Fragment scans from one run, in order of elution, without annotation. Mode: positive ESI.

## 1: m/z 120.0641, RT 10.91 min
peak 73.9681 95
peak 93.0900 999
peak 94.1860 291

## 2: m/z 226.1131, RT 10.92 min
peak 169.0331 65
peak 171.0260 462
peak 172.0081 103
peak 179.9290 68
peak 183.0230 63
peak 184.0751 108
peak 185.0390 107
peak 196.0830 135
peak 197.0831 222
peak 198.0751 999
peak 199.1210 313
peak 208.0760 289
peak 209.1471 108
peak 210.1330 67

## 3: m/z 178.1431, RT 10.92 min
peak 69.0371 30
peak 94.1101 76
peak 110.0621 94
peak 118.1221 82
peak 122.0781 999
peak 136.1111 305
peak 150.1460 246
peak 160.0751 109

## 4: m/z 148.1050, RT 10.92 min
peak 81.9940 49
peak 93.0080 182
peak 105.1340 156
peak 107.0330 69
peak 118.0780 80
peak 120.1131 999
peak 121.0430 474
peak 139.0411 62
peak 141.0710 41

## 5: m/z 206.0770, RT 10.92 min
peak 136.1141 181
peak 138.0630 175
peak 148.0531 696
peak 149.0520 115
peak 150.0670 222
peak 160.0750 117
peak 160.9990 110
peak 162.1341 425
peak 163.1131 166
peak 164.0791 118
peak 177.1461 610
peak 178.0641 999
peak 179.0441 117
peak 188.0911 380

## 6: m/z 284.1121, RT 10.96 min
peak 86.1131 94
peak 170.9891 237
peak 195.0941 65
peak 210.9340 67
peak 235.1801 139
peak 237.1990 242
peak 238.1041 128
peak 239.1011 999
peak 240.0340 102
peak 255.1770 138
peak 256.1211 156
peak 257.1031 95
peak 265.1161 180
peak 266.1121 81

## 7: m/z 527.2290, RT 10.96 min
peak 380.1100 222
peak 408.0721 218
peak 430.1300 137
peak 456.0830 85
peak 461.1441 320
peak 462.2391 93
peak 481.1880 129
peak 482.1761 151
peak 491.2000 173
peak 492.0930 103
peak 499.1960 999
peak 500.2510 182
peak 509.1890 828
peak 510.1820 358

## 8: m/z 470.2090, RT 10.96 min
peak 373.0531 131
peak 385.1731 62
peak 396.9191 42
peak 399.2220 378
peak 400.1811 62
peak 413.1850 106
peak 425.1351 33
peak 441.4691 32
peak 442.2071 999
peak 443.1351 320
peak 452.1790 406
peak 453.2231 132

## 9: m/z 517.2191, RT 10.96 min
peak 231.2640 51
peak 271.0210 63
peak 287.1161 323
peak 287.9881 51
peak 336.1421 49
peak 363.0670 73
peak 398.1570 85
peak 442.0620 98
peak 443.2191 68
peak 473.0951 50
peak 475.2171 48
peak 499.1761 316
peak 500.1981 999
peak 501.1771 148

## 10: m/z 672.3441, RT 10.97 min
peak 318.1541 57
peak 431.1671 102
peak 457.2421 56
peak 488.2231 56
peak 502.2961 101
peak 525.2610 36
peak 559.2781 272
peak 560.2621 52
peak 601.3051 159
peak 627.3130 72
peak 644.3381 679
peak 645.3491 162
peak 654.3190 999
peak 655.3051 234

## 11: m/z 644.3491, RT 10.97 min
peak 429.2210 141
peak 457.2251 639
peak 514.2510 482
peak 542.3560 146
peak 559.2900 558
peak 560.3040 150
peak 570.3080 999
peak 571.3271 167
peak 573.3220 122
peak 599.3210 181
peak 601.3101 510
peak 626.3791 130
peak 627.2820 808
peak 628.3171 301

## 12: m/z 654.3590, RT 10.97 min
peak 377.0681 458
peak 396.1981 557
peak 449.2041 627
peak 467.2591 501
peak 468.2521 368
peak 506.2550 704
peak 507.2250 929
peak 524.2451 334
peak 535.2850 419
peak 541.2170 342
peak 583.3180 442
peak 626.3671 653
peak 636.3441 999
peak 637.3391 719

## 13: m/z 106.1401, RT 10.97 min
peak 79.0480 999
peak 91.0630 105

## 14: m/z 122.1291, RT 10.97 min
peak 67.9660 61
peak 80.0340 999
peak 80.9771 56
peak 93.1300 515
peak 105.0351 549
peak 106.1050 113

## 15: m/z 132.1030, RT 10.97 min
peak 88.0870 67
peak 91.0450 43
peak 102.9420 110
peak 104.0280 181
peak 105.0590 155
peak 114.1001 71
peak 115.0641 999
peak 117.1021 965

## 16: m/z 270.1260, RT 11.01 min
peak 91.0501 304
peak 120.0891 31
peak 122.0671 42
peak 182.1060 39
peak 196.0841 55
peak 206.1231 42
peak 224.1270 999
peak 225.1040 171
peak 226.0360 38
peak 228.1051 203
peak 229.0771 44
peak 242.1601 200
peak 243.1090 32
peak 252.0760 63

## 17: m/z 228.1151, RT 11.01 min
peak 80.0681 186
peak 103.0421 65
peak 131.0790 198
peak 149.0341 36
peak 180.0960 44
peak 182.1120 999
peak 183.1231 113
peak 200.1401 517
peak 201.1590 53

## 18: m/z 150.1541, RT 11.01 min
peak 68.0271 75
peak 80.0490 69
peak 82.0071 61
peak 93.9700 69
peak 106.0521 999
peak 107.0481 73
peak 122.0941 962
peak 123.1420 75
peak 132.1331 683
peak 133.1230 58

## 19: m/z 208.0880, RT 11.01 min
peak 108.0901 56
peak 150.0961 238
peak 162.0811 95
peak 164.0420 64
peak 179.1221 32
peak 180.1411 343
peak 190.0591 999
peak 190.9781 44

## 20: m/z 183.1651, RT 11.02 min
peak 70.0771 39
peak 127.1091 155
peak 138.1551 999
peak 139.0760 62
peak 155.1931 934
peak 156.1531 82

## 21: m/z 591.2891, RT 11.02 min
peak 177.1281 658
peak 221.1991 481
peak 265.1721 427
peak 309.1721 536
peak 353.1960 578
peak 371.1360 249
peak 397.1441 482
peak 441.2500 257
peak 459.2960 306
peak 485.2511 285
peak 503.2921 673
peak 547.2991 999
peak 572.2441 197
peak 573.3101 386

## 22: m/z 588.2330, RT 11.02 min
peak 444.1971 125
peak 474.1310 230
peak 492.2930 138
peak 514.1570 160
peak 522.1550 320
peak 542.1830 108
peak 544.0261 139
peak 545.1480 112
peak 552.1821 260
peak 553.1810 541
peak 560.2711 294
peak 561.3620 152
peak 570.2891 999
peak 571.0830 552

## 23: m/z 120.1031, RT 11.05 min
peak 74.0030 51
peak 90.8660 151
peak 93.0240 999
peak 94.0631 167
peak 103.0941 811
peak 104.0300 90

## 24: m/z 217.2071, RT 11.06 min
peak 70.0871 628
peak 120.0831 352
peak 172.0601 999
peak 173.1081 124
peak 189.1791 230
peak 190.0991 45

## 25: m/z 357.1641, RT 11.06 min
peak 164.0750 112
peak 171.0521 59
peak 198.0841 239
peak 199.1651 40
peak 210.1391 185
peak 244.0361 113
peak 311.1901 999
peak 312.1391 285

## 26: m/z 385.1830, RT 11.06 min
peak 217.1041 331
peak 238.1571 38
peak 266.0521 999
peak 267.0290 82
peak 271.1250 50
peak 340.0891 67
peak 341.1370 32
peak 368.1241 178

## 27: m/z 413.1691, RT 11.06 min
peak 367.1591 40
peak 368.2291 38
peak 384.2141 128
peak 385.1740 999
peak 386.3371 35
peak 394.1641 87
peak 395.1790 175
peak 396.1781 59

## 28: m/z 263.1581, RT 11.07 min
peak 120.0070 234
peak 165.9650 418
peak 166.9321 43
peak 197.0900 37
peak 200.1640 59
peak 202.0311 49
peak 217.1681 999
peak 218.0900 165
peak 234.0291 124
peak 235.2541 81
peak 244.0600 94
peak 245.1261 222
peak 245.7990 60
peak 258.3090 54

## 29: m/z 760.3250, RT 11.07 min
peak 521.1960 271
peak 550.1960 194
peak 630.2921 177
peak 663.1251 236
peak 715.4001 186
peak 723.2731 338
peak 724.1990 369
peak 731.1810 331
peak 732.2321 396
peak 733.3091 450
peak 741.2281 717
peak 742.3130 999
peak 743.2410 888
peak 745.3110 211

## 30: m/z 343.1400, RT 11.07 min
peak 127.1191 208
peak 155.0451 551
peak 189.0151 999
peak 189.9251 70
peak 268.0461 158
peak 286.1841 37

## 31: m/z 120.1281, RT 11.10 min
peak 80.1690 103
peak 93.0981 999
peak 103.0261 658
peak 104.3340 95

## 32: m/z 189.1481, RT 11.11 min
peak 120.1131 438
peak 144.0191 999
peak 145.0011 90
peak 148.0791 32
peak 161.1001 126
peak 172.0940 80

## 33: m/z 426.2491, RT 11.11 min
peak 313.2021 65
peak 324.1991 30
peak 327.1501 311
peak 328.0611 34
peak 381.2271 80
peak 398.3090 999
peak 399.2790 87
peak 408.2010 105

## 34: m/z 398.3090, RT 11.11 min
peak 174.1091 47
peak 211.2051 102
peak 225.2211 100
peak 299.1660 83
peak 313.1731 98
peak 324.2191 677
peak 325.2010 54
peak 327.1711 248
peak 380.3820 130
peak 381.2260 999
peak 382.2191 112

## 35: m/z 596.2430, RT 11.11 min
peak 325.1450 131
peak 531.3070 152
peak 549.1581 222
peak 550.1721 222
peak 551.1221 165
peak 553.2170 144
peak 560.1481 250
peak 561.3470 180
peak 567.2890 245
peak 568.2040 254
peak 569.2701 151
peak 577.2300 512
peak 578.2110 999
peak 579.2090 386

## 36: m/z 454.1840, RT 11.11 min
peak 284.1001 210
peak 351.1710 49
peak 379.2050 111
peak 425.1221 33
peak 426.1991 145
peak 427.1520 53
peak 436.1781 999
peak 437.1541 199

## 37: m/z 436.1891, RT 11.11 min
peak 193.1350 32
peak 262.0981 70
peak 266.1031 34
peak 311.0911 50
peak 323.0970 79
peak 339.1281 196
peak 339.9281 57
peak 391.2771 74
peak 407.2071 107
peak 408.1931 999
peak 409.2141 300
peak 418.2090 749
peak 419.2261 169

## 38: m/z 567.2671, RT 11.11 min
peak 436.1671 92
peak 452.2381 103
peak 453.2731 91
peak 454.1620 156
peak 492.1611 250
peak 521.2841 102
peak 523.2250 88
peak 531.1671 117
peak 532.1801 103
peak 539.2781 328
peak 540.2021 150
peak 548.1901 277
peak 549.2631 999
peak 550.2010 579

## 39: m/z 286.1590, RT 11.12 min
peak 116.0231 710
peak 117.0130 40
peak 143.0410 172
peak 171.0781 999
peak 172.1431 78
peak 173.0881 310
peak 189.0361 595
peak 190.0211 58
peak 211.1251 38

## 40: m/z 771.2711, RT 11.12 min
peak 638.5251 167
peak 656.2391 302
peak 657.1600 457
peak 695.2521 342
peak 700.0900 224
peak 734.3100 246
peak 735.5161 322
peak 738.7681 264
peak 742.3450 315
peak 743.2421 268
peak 744.2200 190
peak 752.3101 973
peak 753.2811 999
peak 754.3051 610

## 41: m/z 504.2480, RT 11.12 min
peak 273.0081 67
peak 294.2801 82
peak 300.1450 46
peak 318.1750 86
peak 334.1801 123
peak 339.0110 119
peak 429.1011 54
peak 458.1811 131
peak 459.0610 50
peak 476.1851 316
peak 477.2650 78
peak 485.4101 42
peak 486.2390 999
peak 487.2650 149

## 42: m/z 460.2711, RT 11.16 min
peak 188.1870 71
peak 245.1200 75
peak 273.1680 218
peak 274.1180 74
peak 347.1281 118
peak 375.1750 368
peak 376.0950 77
peak 386.1880 701
peak 387.2220 201
peak 415.2491 156
peak 416.2391 77
peak 442.3121 160
peak 443.2310 999
peak 444.2381 356

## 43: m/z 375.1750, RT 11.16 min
peak 261.0611 30
peak 262.0840 153
peak 300.1960 64
peak 330.2121 82
peak 347.1920 999
peak 348.0751 112

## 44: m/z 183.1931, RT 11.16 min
peak 70.0241 56
peak 127.1121 162
peak 138.1551 999
peak 139.1120 73
peak 155.1691 926
peak 156.1431 93

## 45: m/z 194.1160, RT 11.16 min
peak 69.9940 34
peak 108.0460 40
peak 123.9881 40
peak 136.1730 79
peak 138.1271 292
peak 148.0951 130
peak 152.0291 98
peak 165.0261 140
peak 166.1011 999
peak 166.9580 286
peak 175.1381 41
peak 176.1130 223
peak 184.9641 48
peak 188.9420 40

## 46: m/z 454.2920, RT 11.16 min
peak 341.1501 230
peak 342.1550 48
peak 409.2650 83
peak 426.2981 999
peak 427.2341 215
peak 436.2001 51

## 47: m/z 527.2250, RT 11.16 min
peak 371.1351 52
peak 399.1241 349
peak 400.0331 40
peak 415.1511 120
peak 469.3701 60
peak 470.2190 999
peak 471.1831 191
peak 499.3600 38
peak 509.2251 221

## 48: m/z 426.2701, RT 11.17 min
peak 188.1151 65
peak 211.2190 49
peak 239.2051 274
peak 296.1960 35
peak 313.2601 80
peak 341.2171 422
peak 352.2200 684
peak 353.1471 79
peak 381.2480 87
peak 408.2350 106
peak 409.2771 999
peak 410.2531 55

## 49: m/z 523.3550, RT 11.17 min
peak 460.5431 94
peak 472.8051 87
peak 475.2050 110
peak 477.2021 80
peak 481.2440 130
peak 485.9151 204
peak 493.2891 151
peak 494.8260 999
peak 496.0951 255
peak 497.2541 88
peak 505.2491 131
peak 506.3170 122
peak 509.4990 450
peak 511.1400 66

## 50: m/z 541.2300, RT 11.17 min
peak 410.2721 385
peak 452.2510 199
peak 475.3631 203
peak 494.2010 331
peak 495.1581 255
peak 496.2371 188
peak 497.2301 177
peak 505.2410 457
peak 512.1770 268
peak 513.2720 422
peak 514.2551 254
peak 522.2560 470
peak 523.2210 999
peak 524.1960 799

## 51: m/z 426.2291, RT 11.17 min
peak 313.1821 72
peak 324.2841 58
peak 327.2010 331
peak 381.2500 88
peak 398.2610 999
peak 399.2281 129
peak 408.2110 145

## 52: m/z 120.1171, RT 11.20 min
peak 93.0341 999
peak 103.0541 721
peak 104.0160 33

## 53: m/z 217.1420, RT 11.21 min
peak 70.0531 406
peak 120.1561 267
peak 172.1141 999
peak 173.1151 135
peak 188.2201 46
peak 189.1191 257
peak 190.0651 65
peak 199.1791 46

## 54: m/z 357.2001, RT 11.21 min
peak 143.0441 42
peak 164.1071 127
peak 171.1551 111
peak 175.0731 70
peak 198.1521 414
peak 199.1741 90
peak 210.1681 531
peak 211.1231 46
peak 244.0841 110
peak 245.0671 31
peak 311.2010 999
peak 312.1641 363

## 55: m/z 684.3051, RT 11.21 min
peak 569.1971 174
peak 572.1340 145
peak 588.2460 117
peak 609.2220 174
peak 611.1971 105
peak 618.0701 115
peak 640.2141 148
peak 648.2770 235
peak 649.2911 127
peak 656.2590 203
peak 657.3391 133
peak 665.2401 231
peak 666.2281 999
peak 667.1960 267

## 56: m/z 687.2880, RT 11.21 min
peak 499.3501 89
peak 572.2010 84
peak 573.1990 97
peak 590.2770 159
peak 597.1201 83
peak 620.3600 101
peak 641.3190 115
peak 643.2330 127
peak 651.2920 180
peak 658.3851 81
peak 659.3561 116
peak 668.2281 888
peak 669.2610 999
peak 670.1071 142

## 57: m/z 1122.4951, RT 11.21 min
peak 653.4161 144
peak 781.3101 185
peak 852.3781 310
peak 853.4200 153
peak 951.3060 134
peak 993.4041 155
peak 1008.4111 140
peak 1009.4351 160
peak 1093.5150 328
peak 1094.5211 534
peak 1095.6211 176
peak 1103.5421 737
peak 1104.4670 999
peak 1105.4780 191

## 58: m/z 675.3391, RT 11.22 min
peak 287.1481 330
peak 305.1561 408
peak 331.1360 260
peak 349.1831 338
peak 375.2550 215
peak 393.0970 369
peak 437.3040 249
peak 481.2261 295
peak 499.2391 210
peak 525.2621 306
peak 543.3130 247
peak 587.3240 756
peak 631.3041 999
peak 657.3080 345

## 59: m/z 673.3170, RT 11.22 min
peak 359.1771 145
peak 557.1070 112
peak 558.1390 114
peak 584.1310 107
peak 628.2520 306
peak 630.2590 134
peak 636.1230 243
peak 637.1570 270
peak 644.2980 149
peak 645.2761 252
peak 646.1840 114
peak 654.1771 561
peak 655.2111 999
peak 656.1091 566

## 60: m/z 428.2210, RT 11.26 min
peak 269.1111 569
peak 270.0641 127
peak 297.1081 999
peak 298.0840 130
peak 315.1171 53
peak 357.1580 311
peak 358.1891 64
peak 360.2111 72
peak 410.1831 113

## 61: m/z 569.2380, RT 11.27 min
peak 395.2340 423
peak 396.1501 135
peak 438.1620 201
peak 470.1940 141
peak 479.1320 222
peak 493.2171 145
peak 498.3061 146
peak 523.1841 160
peak 524.2330 167
peak 541.2670 403
peak 542.1540 253
peak 550.2390 650
peak 551.1951 999
peak 552.2151 537

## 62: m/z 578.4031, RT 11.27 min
peak 458.1260 205
peak 492.5451 165
peak 493.5840 232
peak 513.4431 313
peak 514.3411 163
peak 527.0251 178
peak 535.7600 193
peak 542.9531 374
peak 560.0051 239
peak 564.1551 999
peak 564.9581 182
peak 568.5391 696
peak 569.2111 376
peak 570.3871 450

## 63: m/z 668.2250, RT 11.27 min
peak 555.2061 184
peak 571.2291 482
peak 572.2420 456
peak 601.1921 216
peak 606.0530 147
peak 622.3080 141
peak 631.2471 160
peak 632.1520 218
peak 639.1871 194
peak 640.3221 340
peak 641.3030 255
peak 649.3140 694
peak 650.3190 999
peak 651.2191 285

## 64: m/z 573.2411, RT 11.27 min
peak 244.9820 42
peak 305.9471 127
peak 375.0991 421
peak 402.4051 51
peak 403.2041 640
peak 421.2710 44
peak 515.0270 94
peak 516.2220 999
peak 537.3911 33
peak 545.3470 93
peak 554.3340 59
peak 555.1981 101
peak 556.0831 49
peak 559.6411 44

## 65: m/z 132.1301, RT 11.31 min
peak 104.9910 181
peak 114.8900 45
peak 116.0430 54
peak 117.0230 999

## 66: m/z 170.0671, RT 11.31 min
peak 115.0371 113
peak 142.0530 999
peak 142.9631 123

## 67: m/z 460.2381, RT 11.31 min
peak 188.2211 83
peak 211.1681 49
peak 239.1251 64
peak 245.2451 49
peak 273.1551 227
peak 296.2200 51
peak 347.1711 185
peak 375.1521 471
peak 386.2691 774
peak 387.2540 164
peak 415.1860 140
peak 442.2180 209
peak 443.2610 999
peak 444.2801 202

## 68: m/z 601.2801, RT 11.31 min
peak 403.2160 40
peak 431.1920 61
peak 488.1590 149
peak 489.3411 33
peak 573.2900 999
peak 574.2991 291
peak 583.3281 219
peak 584.3021 73

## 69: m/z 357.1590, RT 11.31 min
peak 129.9771 30
peak 164.1561 118
peak 171.1401 130
peak 175.0791 109
peak 198.1101 493
peak 199.1081 62
peak 210.1661 565
peak 211.0451 54
peak 244.0841 132
peak 311.2281 999
peak 312.1950 276

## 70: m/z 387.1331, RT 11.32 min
peak 196.1530 109
peak 228.1121 183
peak 272.9151 109
peak 290.1151 172
peak 311.1301 134
peak 339.1070 999
peak 340.0531 426
peak 341.1530 224
peak 357.1860 790
peak 358.1230 204
peak 359.1451 245
peak 368.1381 106
peak 369.2180 664
peak 370.2960 237

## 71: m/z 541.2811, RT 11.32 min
peak 287.1691 896
peak 288.1181 186
peak 359.1570 298
peak 377.2241 182
peak 395.2241 422
peak 413.2061 369
peak 433.2721 283
peak 451.2721 609
peak 505.2881 421
peak 506.2161 195
peak 513.2300 232
peak 522.1671 179
peak 523.2200 999
peak 524.2421 499

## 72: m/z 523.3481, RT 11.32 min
peak 377.0980 74
peak 450.4061 88
peak 467.1180 82
peak 475.2380 69
peak 480.8091 65
peak 486.1490 173
peak 487.2960 99
peak 493.2541 152
peak 494.8591 999
peak 496.0831 192
peak 505.2860 390
peak 506.2421 93
peak 509.4501 431
peak 511.1500 80

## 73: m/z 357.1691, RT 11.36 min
peak 128.1121 33
peak 130.0710 34
peak 143.0651 61
peak 164.0911 143
peak 171.0711 156
peak 175.0561 89
peak 198.0991 446
peak 199.1951 83
peak 210.0990 531
peak 211.0451 63
peak 244.1391 99
peak 289.1911 37
peak 311.1371 999
peak 312.1551 316

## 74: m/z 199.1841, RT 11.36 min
peak 68.0521 69
peak 114.0510 55
peak 128.0861 47
peak 136.0941 999
peak 137.0611 87
peak 143.0401 265
peak 143.9971 43
peak 153.1201 922
peak 154.1010 368
peak 170.0740 89
peak 171.1340 525
peak 172.0580 184
peak 181.1631 367
peak 182.1501 78

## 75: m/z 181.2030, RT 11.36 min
peak 68.0411 51
peak 70.0321 136
peak 113.1351 110
peak 125.1131 37
peak 136.1110 81
peak 153.1181 999
peak 164.1031 36

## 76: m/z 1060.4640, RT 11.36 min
peak 399.2070 130
peak 456.1831 268
peak 666.2751 118
peak 721.3320 36
peak 836.3840 999
peak 837.4270 120
peak 945.3810 35
peak 1042.3931 47

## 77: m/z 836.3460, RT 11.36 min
peak 286.1311 120
peak 341.0571 55
peak 353.1840 60
peak 399.1761 999
peak 400.1801 146
peak 438.2310 120
peak 456.1691 381
peak 457.1551 99
peak 551.2151 98
peak 666.2831 531
peak 667.3271 182
peak 703.3840 68
peak 721.3210 264
peak 723.3880 69

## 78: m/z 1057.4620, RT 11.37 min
peak 587.4070 156
peak 589.8801 148
peak 630.1910 142
peak 663.0110 185
peak 785.3340 153
peak 926.1340 254
peak 967.3890 239
peak 979.4360 246
peak 1021.3181 459
peak 1022.5320 139
peak 1029.3661 350
peak 1031.0631 180
peak 1039.4091 714
peak 1040.2729 999

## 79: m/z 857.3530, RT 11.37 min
peak 632.2451 116
peak 685.2570 87
peak 760.3201 260
peak 761.3511 126
peak 788.3561 133
peak 791.3091 85
peak 811.3280 127
peak 813.3630 110
peak 821.3361 158
peak 829.3221 999
peak 830.3071 464
peak 838.3571 264
peak 839.4091 349
peak 840.3571 270

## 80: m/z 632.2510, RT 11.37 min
peak 348.1421 82
peak 450.2901 169
peak 478.1871 347
peak 535.2451 774
peak 536.2671 172
peak 558.2430 133
peak 575.1990 64
peak 586.1920 58
peak 587.0811 68
peak 588.0560 48
peak 604.2250 999
peak 605.3130 81
peak 614.1921 271
peak 615.2401 317

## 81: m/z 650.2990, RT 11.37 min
peak 383.1680 274
peak 395.2040 106
peak 420.2101 134
peak 422.1891 100
peak 438.0950 131
peak 440.2430 161
peak 462.2610 109
peak 478.1900 209
peak 507.1941 532
peak 535.1460 368
peak 553.1851 999
peak 554.2021 571
peak 578.3981 329
peak 604.3710 146

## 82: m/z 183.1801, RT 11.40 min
peak 70.1041 45
peak 127.0981 172
peak 138.1551 907
peak 139.1221 79
peak 155.1350 999
peak 156.1331 83

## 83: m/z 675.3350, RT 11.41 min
peak 419.2160 306
peak 523.7870 288
peak 560.1671 435
peak 585.2460 293
peak 587.3400 302
peak 608.5530 406
peak 622.1791 386
peak 630.1510 279
peak 631.1990 622
peak 639.2421 569
peak 656.3270 783
peak 657.2211 999
peak 658.1000 569
peak 662.0370 302

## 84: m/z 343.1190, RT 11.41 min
peak 127.1021 284
peak 155.0911 495
peak 189.1681 999
peak 268.1201 148
peak 286.0951 53

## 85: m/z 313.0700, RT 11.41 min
peak 198.0921 999
peak 199.1001 144
peak 226.1031 47
peak 242.0901 43
peak 252.0701 39
peak 266.1221 43
peak 267.0830 174
peak 268.0730 64
peak 269.1100 73
peak 284.1581 42
peak 285.1021 59
peak 295.1150 70

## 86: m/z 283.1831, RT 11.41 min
peak 165.0781 260
peak 172.0280 737
peak 183.1951 105
peak 184.1131 364
peak 186.1510 354
peak 211.9591 205
peak 227.1161 118
peak 237.1511 102
peak 238.2091 174
peak 241.1661 104
peak 255.1621 999
peak 256.1431 224
peak 265.2021 150
peak 266.0751 215

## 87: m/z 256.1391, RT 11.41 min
peak 130.1261 112
peak 168.0941 872
peak 196.1830 999
peak 197.1751 43
peak 200.0640 130
peak 210.1171 800
peak 211.0980 70
peak 212.0921 68
peak 213.0480 59
peak 214.1131 321
peak 227.1611 92
peak 228.1421 103
peak 237.1301 50
peak 238.0900 297

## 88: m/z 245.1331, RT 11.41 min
peak 98.0111 325
peak 126.0501 999
peak 144.0930 44
peak 217.1241 138
peak 227.1130 61
peak 228.0831 43

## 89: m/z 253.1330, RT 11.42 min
peak 140.0331 149
peak 147.0810 82
peak 175.0520 315
peak 176.0371 75
peak 193.0951 117
peak 194.0800 90
peak 197.1971 177
peak 207.0820 148
peak 208.1131 83
peak 211.1421 175
peak 225.1761 999
peak 226.1341 532
peak 235.0661 654
peak 236.1000 280

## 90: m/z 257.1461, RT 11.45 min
peak 211.1191 92
peak 221.1461 196
peak 229.1441 999
peak 239.0990 870
peak 239.7970 46

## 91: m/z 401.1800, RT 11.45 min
peak 257.1050 51
peak 327.1021 128
peak 345.1091 82
peak 355.1450 66
peak 372.0811 35
peak 373.2191 122
peak 382.2681 40
peak 383.1660 999
peak 384.1640 79

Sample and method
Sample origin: Trichophyton erinacei
Mass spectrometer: Orbitrap Fusion
Study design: Culture broth extracts of the dermatophyte Trichophyton erinacei type strain were profiled by LC-MS and molecular networking to detect beta-lactam antibiotics. A pure penicillin G standard was run for comparison.
Medium: Sabouraud dextrose broth
Strain: IMI 101051
Extract: HP-20 resin, acetone eluate
Material: culture broth extract
Study: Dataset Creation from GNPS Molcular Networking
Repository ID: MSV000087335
